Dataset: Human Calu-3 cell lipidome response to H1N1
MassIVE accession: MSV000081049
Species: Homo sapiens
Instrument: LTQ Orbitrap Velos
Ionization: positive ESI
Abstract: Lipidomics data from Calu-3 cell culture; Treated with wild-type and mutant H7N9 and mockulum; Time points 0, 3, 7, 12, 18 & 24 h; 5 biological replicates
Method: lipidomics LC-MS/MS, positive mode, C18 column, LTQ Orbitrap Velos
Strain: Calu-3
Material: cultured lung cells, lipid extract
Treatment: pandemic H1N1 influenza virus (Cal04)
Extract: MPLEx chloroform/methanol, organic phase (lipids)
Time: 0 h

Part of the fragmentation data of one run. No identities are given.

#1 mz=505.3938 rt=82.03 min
strong (>30%): 445.274 447.300 487.366 488.284 496.706
medium (5-30%): 179.006 281.284 365.163 371.251 375.253 411.153 417.491 420.265 429.268 446.073 457.357 461.174 463.108 464.359 497.757
weak (<5%): 243.065 349.065

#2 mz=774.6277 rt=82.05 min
strong (>30%): 184.003
medium (5-30%): 731.660 756.478 757.419
weak (<5%): 278.230 339.277 392.449 422.451 490.266 504.462 545.408 591.780 601.625 612.447 615.546 692.740 697.254 714.429 715.776 739.314 742.394 766.616

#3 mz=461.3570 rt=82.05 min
strong (>30%): 149.021 222.973 223.975
medium (5-30%): 95.084 97.100 109.100 123.115 133.084 137.999 179.025 224.975 401.249 403.226 459.183
weak (<5%): 99.047 123.076 330.706

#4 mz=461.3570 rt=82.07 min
strong (>30%): 289.071 401.189 403.272 443.309 444.305
medium (5-30%): 99.088 135.081 148.867 155.153 303.119 307.152 321.198 329.211 338.188 373.411 387.314 402.166 405.102 419.356 429.124 451.845 452.461

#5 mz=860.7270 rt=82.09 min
strong (>30%): 183.979 842.572 860.718
medium (5-30%): 185.062 186.056 387.273 575.958 589.623 604.823 719.956 736.697 757.653 773.650 800.746 801.766 802.730 814.826 817.616 825.007 830.150 837.861 843.696

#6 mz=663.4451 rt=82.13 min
strong (>30%): 495.259 551.320
medium (5-30%): 439.197 607.382
weak (<5%): 663.448

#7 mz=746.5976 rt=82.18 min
strong (>30%): 184.035 605.615
medium (5-30%): 547.399 703.515 728.686 729.553
weak (<5%): 446.163 490.258 558.376 563.754 565.322 604.692 661.247 685.649 686.625 687.585 688.593 700.584 710.060 727.777 730.446 737.657

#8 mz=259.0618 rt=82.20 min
strong (>30%): 185.200 199.183 217.153 241.242 242.131
medium (5-30%): 72.040 121.096 149.140 157.018 159.064 175.116 177.195 188.075 198.066 200.022 201.145 203.187 213.205 215.147 223.209 227.106
weak (<5%): 147.026

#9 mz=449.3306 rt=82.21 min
strong (>30%): 389.060 391.239 431.380 432.223
medium (5-30%): 141.121 142.161 178.939 253.204 289.682 291.311 309.205 337.189 357.118 369.186 375.346 392.282 393.286 405.272 413.308 417.406 434.268 441.210

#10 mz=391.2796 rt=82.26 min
strong (>30%): 148.977 279.125
medium (5-30%): 113.082 166.971 261.016 373.240
weak (<5%): 195.114 277.848 311.156 331.131 333.110 345.290 349.287 359.302 374.223

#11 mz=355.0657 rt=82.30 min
strong (>30%): 285.006 355.065
medium (5-30%): 103.074 266.995
weak (<5%): 141.994 183.020 268.974 294.919 339.034

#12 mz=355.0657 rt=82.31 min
strong (>30%): 267.003
medium (5-30%): 103.071 175.100 255.164 284.979 294.845 336.317 337.249 339.151
weak (<5%): 104.127 177.143 183.168 193.199 263.271 268.104 297.110 299.236 309.059 312.363 313.240 319.348 338.336

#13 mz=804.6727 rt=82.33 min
strong (>30%): 183.997
medium (5-30%): 591.473 663.662 746.668 758.566 786.711 787.615
weak (<5%): 185.061 227.229 309.170 469.108 496.280 521.404 566.744 705.626 718.047 719.775 732.578 741.513 744.442 745.467 748.558

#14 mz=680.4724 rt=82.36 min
strong (>30%): 624.613 662.628 663.564
medium (5-30%): 311.239 578.447 582.543 584.458 595.336 617.322 618.923 619.981 620.744 622.189 622.927 623.897 635.708 636.934 644.379 650.575 661.973 664.374 674.650

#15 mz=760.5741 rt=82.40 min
strong (>30%): 183.989
medium (5-30%): 547.484 619.553 702.718 742.613 743.650
weak (<5%): 281.075 282.184 283.091 392.300 430.131 477.173 503.230 504.370 505.122 575.654 606.645 685.566 687.031 700.481 701.652 741.906

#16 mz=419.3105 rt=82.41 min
strong (>30%): 149.021 360.834
medium (5-30%): 109.099 117.068 123.115 135.079 174.137 207.969 264.983 275.967 318.964 359.042 361.170 383.247 401.242
weak (<5%): 95.951 113.133 121.099 157.017 179.023 258.935 280.171

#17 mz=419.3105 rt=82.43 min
strong (>30%): 127.053 275.122 401.416
medium (5-30%): 149.037 293.122 359.089 360.086 361.129 400.655 402.332
weak (<5%): 167.017 195.033 343.286 361.857 363.221 373.173 375.051 376.147 377.154 378.218 383.280 410.957

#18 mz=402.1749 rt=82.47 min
strong (>30%): 341.857 384.344 385.274
medium (5-30%): 151.096 234.044 238.267 255.192 268.087 283.242 295.047 317.130 318.110 328.193 340.781 342.896 344.047 358.314 360.193 366.386 374.321 383.406 393.280

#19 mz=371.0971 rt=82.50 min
strong (>30%): 285.006 355.065
medium (5-30%): 149.043 195.033 266.996 281.047 299.058
weak (<5%): 91.056 104.991 106.085 111.043 116.966 129.053 133.084 150.042 151.039 167.053 268.974 283.044 285.905 301.054 339.034

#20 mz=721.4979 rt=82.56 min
strong (>30%): 184.022 703.366
medium (5-30%): 185.069 499.400 537.693 567.344 591.507 636.453 637.390 661.340 662.671 663.399 665.486 677.503 692.343 704.593
weak (<5%): 385.175 605.528 619.229 647.740 678.427 713.037

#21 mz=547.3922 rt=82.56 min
strong (>30%): 305.134
medium (5-30%): 133.084 193.010 263.014 292.231
weak (<5%): 95.085 97.100 109.100 111.115 120.995 121.063 123.116 134.087 179.023 198.089 207.965 224.977 248.207 291.232 421.250 467.214 538.605

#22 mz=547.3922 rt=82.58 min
strong (>30%): 305.093 435.264 530.425
medium (5-30%): 323.145 417.246 487.329 489.254 529.443
weak (<5%): 192.971 359.202 361.447 434.088 441.080 463.430 486.524 488.257 501.014 505.768 511.236 525.487 531.058 539.019

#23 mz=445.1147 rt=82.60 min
strong (>30%): 149.043 341.013 359.023
medium (5-30%): 109.100 133.084 167.053 181.081 195.096 207.963 222.973 223.059 225.039 253.137 324.982 371.203
weak (<5%): 133.067 251.789 311.180 313.155 315.074 343.859 389.772

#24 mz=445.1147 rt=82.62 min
strong (>30%): 429.126
medium (5-30%): 270.322 311.223 314.167 339.264 341.122 360.397 361.329 363.136 371.269 385.272 387.311 401.387 402.284 409.356 413.216 415.369 426.355 427.325 427.944 436.256
weak (<5%): 149.131

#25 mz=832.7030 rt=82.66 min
strong (>30%): 183.991
medium (5-30%): 185.092 355.087
weak (<5%): 281.070 429.048 506.582 554.579 576.250 577.159 582.683 675.926 734.085 745.466 748.703 770.357 772.625 773.772 774.889 796.728 814.011 815.058 823.754

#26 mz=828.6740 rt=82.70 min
strong (>30%): 183.942 811.593
medium (5-30%): 572.013 572.900 674.590 743.099 746.530 767.959 769.691 770.673 771.521 810.569
weak (<5%): 239.224 266.210 397.447 406.294 480.281 560.423 599.206 645.759 688.682 809.779

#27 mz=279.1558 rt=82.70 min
strong (>30%): 95.084 149.021 201.044 205.972 206.970 207.973 218.905 219.038
medium (5-30%): 107.084 109.100 121.099 123.115 135.115 137.095 145.099 182.990 221.003 222.973 224.976 236.999 261.159 261.213

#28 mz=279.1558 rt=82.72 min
strong (>30%): 205.024 219.030 233.233 261.221
medium (5-30%): 123.057 128.017 148.979 151.191 155.106 167.133 181.035 187.092 191.112 195.915 217.231 223.078 236.274 237.113 239.096 247.073 251.198 262.212

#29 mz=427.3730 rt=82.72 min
strong (>30%): 101.059 111.043 129.053
medium (5-30%): 95.084 139.110 205.961 234.109 300.950 312.919
weak (<5%): 97.100 109.098 121.028 121.100 123.116 137.106 147.063 185.115 237.108 295.147 308.918 353.195 377.408

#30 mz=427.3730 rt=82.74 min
strong (>30%): 269.154
medium (5-30%): 129.066 287.276 315.216 367.041 409.279 410.346
weak (<5%): 111.059 141.126 185.112 251.253 267.158 270.109 295.228 297.363 365.899 368.231 369.145 384.748 391.241 419.130

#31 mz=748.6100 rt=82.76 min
strong (>30%): 184.003
medium (5-30%): 185.062 364.253 385.342 563.635 605.980 607.673 688.548 689.389 690.258 705.823 729.792 730.683 731.621
weak (<5%): 311.179 549.321 601.445 646.541 660.807 685.171 691.216 739.310

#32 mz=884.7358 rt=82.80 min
strong (>30%): 183.995
medium (5-30%): 504.392 799.620 824.612 866.798 867.635
weak (<5%): 386.157 438.301 580.531 592.644 599.561 601.930 628.608 630.517 755.803 782.545 797.440 820.635 825.691 827.283 842.299 848.922

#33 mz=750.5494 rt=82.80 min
strong (>30%): 184.071
medium (5-30%): 185.075 186.075 398.989 399.991 400.992
weak (<5%): 119.083 124.998 203.176 308.172 315.898 316.895 361.271 387.285 390.275

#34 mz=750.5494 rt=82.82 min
strong (>30%): 184.015 364.330 390.364 690.473 692.139 707.689 732.442
medium (5-30%): 185.074 361.429 387.321 565.706 634.318 663.297 665.355 687.309 691.304 693.015 705.138 714.458 716.917 733.500 741.861

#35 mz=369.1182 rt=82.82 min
strong (>30%): 149.043 281.047 299.058 369.120
medium (5-30%): 147.064 167.053 283.905 327.074
weak (<5%): 104.991 106.085 161.130 183.019 225.040 301.915 326.898 337.029

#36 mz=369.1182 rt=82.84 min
strong (>30%): 281.003
medium (5-30%): 146.993 309.072 327.052 351.266
weak (<5%): 133.136 148.963 177.124 206.998 286.945 298.950 310.246 311.151 352.195

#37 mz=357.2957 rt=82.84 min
strong (>30%): 287.003
medium (5-30%): 115.038 266.997 268.992 285.006 286.006 357.291
weak (<5%): 207.968 267.995 270.972 273.974 286.892 296.917 314.923 315.007 332.932 339.224 341.033

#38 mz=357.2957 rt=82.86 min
strong (>30%): 114.978 245.144 266.900 269.044 296.890 339.235 340.204
medium (5-30%): 113.028 133.004 213.195 227.260 247.222 265.308 268.063 270.076 283.278 287.087 299.043 313.275 321.222 341.027 348.710

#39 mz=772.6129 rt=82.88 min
strong (>30%): 183.992
medium (5-30%): 462.981 712.784 713.771 715.169 729.271 736.776 754.578 755.539
weak (<5%): 269.135 421.178 504.362 510.352 516.380 543.420 544.514 548.526 616.490 685.180 726.350 729.891 764.251

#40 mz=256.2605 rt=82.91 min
strong (>30%): 238.216 239.123
medium (5-30%): 130.124 183.236 195.238 196.104 197.144 198.160 200.123 211.030 214.103 214.888 221.121 224.246 228.096 235.261
weak (<5%): 88.106 97.126 112.006 156.173 180.211 223.121

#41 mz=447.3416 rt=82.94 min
strong (>30%): 141.161 289.198
medium (5-30%): 85.114 307.226 387.237 389.159 429.504 431.318
weak (<5%): 149.105 195.226 269.151 287.891 317.200 359.328 361.244 373.346 386.363 391.203 403.813 405.236 411.290 439.323

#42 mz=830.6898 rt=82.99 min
strong (>30%): 184.059
medium (5-30%): 574.828
weak (<5%): 441.496 552.665 564.909 602.372 647.848 689.767 769.764 770.806 773.463 787.490 794.625 812.770 813.628

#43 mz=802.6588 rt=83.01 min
strong (>30%): 184.000
medium (5-30%): 743.226 784.640
weak (<5%): 184.868 253.222 519.560 545.822 551.606 555.270 560.581 574.605 617.712 619.791 667.616 730.789 744.287 746.403 756.651 760.848 766.473 772.499 785.870

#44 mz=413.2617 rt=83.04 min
strong (>30%): 301.111
medium (5-30%): 255.300 269.165 313.221 353.162 355.169 371.122 395.355 396.324
weak (<5%): 170.976 189.059 227.237 273.173 287.268 325.150 333.241 339.380 351.717 354.268 367.209 372.039 377.259

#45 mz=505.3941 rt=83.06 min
strong (>30%): 487.400 488.417
medium (5-30%): 179.102 385.389 406.068 427.236 444.416 445.265 447.168 459.426 460.414 461.347 489.186 496.953
weak (<5%): 349.091 377.123 394.206 429.449 432.444 446.224 469.488 470.299

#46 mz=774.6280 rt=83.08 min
strong (>30%): 184.019 774.635
medium (5-30%): 714.514 731.578 738.596 756.653
weak (<5%): 414.429 492.384 514.525 518.314 553.597 633.588 660.521 663.537 667.748 676.629 712.966 715.960 729.436 732.585 739.391 757.633

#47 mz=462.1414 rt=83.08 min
strong (>30%): 136.999 162.006 178.025 179.033 222.974 223.975
medium (5-30%): 95.084 100.111 109.100 120.981 138.991 163.002 213.954 219.273 224.977 302.063 341.015 359.023 426.818 459.164 460.185
weak (<5%): 305.802

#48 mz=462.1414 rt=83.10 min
strong (>30%): 445.012
medium (5-30%): 177.971 402.217 443.385
weak (<5%): 161.986 179.898 211.202 289.252 346.259 358.246 370.143 377.232 385.167 389.361 399.119 403.285 404.199 416.414 419.406 427.064 459.361 460.304

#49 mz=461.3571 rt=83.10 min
strong (>30%): 149.021 222.973 223.974
medium (5-30%): 95.084 109.100 123.115 137.999 161.999 179.024 205.967 207.966 224.976 403.222 459.185
weak (<5%): 103.108 123.079 147.079 170.994 229.186 318.026 357.893 443.201

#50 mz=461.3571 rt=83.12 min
strong (>30%): 401.165 403.127 443.340 444.262
medium (5-30%): 141.066 289.208 303.198 307.146 319.132 321.212 326.993 355.183 373.183 382.363 387.304 391.279 400.304 402.410 418.224 418.836 425.351 452.341

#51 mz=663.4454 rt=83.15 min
strong (>30%): 495.259 551.320
medium (5-30%): 439.197 607.382
weak (<5%): 663.450

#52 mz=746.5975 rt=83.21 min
strong (>30%): 183.988 605.615
medium (5-30%): 547.331 686.705 728.812 729.660
weak (<5%): 267.166 508.353 574.922 603.503 607.712 647.833 661.427 664.623 682.943 685.726 688.103 699.739 703.475 704.669 711.501 727.840

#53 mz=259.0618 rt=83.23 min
strong (>30%): 217.112 240.204 241.245 242.126
medium (5-30%): 123.025 131.064 157.033 160.138 163.156 171.093 175.071 177.176 185.199 198.084 199.154 200.125 201.033 203.115 213.219 215.138 227.133 230.971

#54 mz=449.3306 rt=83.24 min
strong (>30%): 389.061 391.079 431.347
medium (5-30%): 179.055 275.278 290.286 291.247 347.308 351.197 353.160 356.219 361.160 364.020 367.240 375.190 393.073 394.664 405.115 406.364 408.219 432.187 433.157

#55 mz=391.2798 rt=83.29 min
strong (>30%): 113.105 149.029 279.141
medium (5-30%): 167.048 261.065 373.246
weak (<5%): 195.130 247.224 251.086 277.230 331.066 333.165 349.149 355.336 363.287 374.113

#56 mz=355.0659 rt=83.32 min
strong (>30%): 285.006 355.065
medium (5-30%): 103.074 266.995
weak (<5%): 104.077 141.993 183.020 268.974 294.919 339.034

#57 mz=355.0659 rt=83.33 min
strong (>30%): 266.968
medium (5-30%): 103.108 175.147 255.150 295.185 336.307 337.191
weak (<5%): 113.148 176.129 183.026 223.193 267.979 268.970 273.205 281.153 285.163 296.079 297.233 313.034 319.228 338.360 339.161

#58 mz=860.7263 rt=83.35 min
strong (>30%): 183.976 842.641 843.721
medium (5-30%): 185.052 186.110 265.028 481.013 493.576 577.746 589.547 592.944 604.413 606.579 677.733 720.476 729.791 773.718 775.618 800.726 801.947 815.869 817.482

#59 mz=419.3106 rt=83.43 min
strong (>30%): 149.021 360.835
medium (5-30%): 95.085 123.079 123.115 135.079 205.964 207.960 264.980 275.968 318.963 359.041 361.010 361.168
weak (<5%): 106.867 109.888 203.790 310.385 345.974 383.739 401.231 412.263

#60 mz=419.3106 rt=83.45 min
strong (>30%): 127.016 275.027 293.121
medium (5-30%): 148.918 359.135 361.094 383.150 401.234 402.163
weak (<5%): 167.082 247.126 261.187 289.252 345.215 360.025 362.094 363.207 373.335 375.234 377.232 378.148 391.354
